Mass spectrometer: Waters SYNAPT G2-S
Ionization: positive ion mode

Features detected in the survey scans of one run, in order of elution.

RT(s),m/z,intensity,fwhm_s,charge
289,429.247,1.5e2,7,-
289,184.987,2.0e2,1,-
289,114.967,1.5e2,7,-
290,136.069,1.7e2,6,-
290,143.952,1.4e2,7,-
290,98.964,1.4e2,6,-
290,175.107,1.2e2,6,-
290,185.886,6.6e1,4,-
290,192.154,3.7e2,9,-
290,142.960,2.6e2,11,-
290,181.929,1.9e2,3,-
290,204.115,1.1e2,4,-
290,131.076,9.3e1,5,-
290,219.050,4.2e2,6,-
290,284.236,2.0e2,5,-
290,140.958,1.9e2,5,-
290,138.982,1.7e2,5,-
290,182.128,1.3e2,4,-
290,92.959,1.1e2,5,-
290,135.038,1.1e2,4,-
290,261.129,1.0e2,4,-
292,268.911,1.7e2,5,-
292,139.959,1.6e2,5,-
293,172.129,2.1e2,6,-
293,136.915,1.6e2,5,-
293,199.175,1.6e2,6,-
293,183.958,1.5e2,5,-
293,309.936,7.7e1,8,-
293,230.887,4.0e2,1,-
293,126.980,1.5e2,5,-
293,95.966,1.5e2,30,-
293,60.979,8.6e1,4,-
293,207.981,8.4e1,3,-
293,170.112,7.0e1,2,-
294,111.961,2.0e2,8,-
294,194.113,4.3e2,2,-
294,233.076,2.2e2,6,-
294,89.933,1.8e2,6,-
294,229.139,1.2e2,5,-
294,272.877,1.2e2,8,-
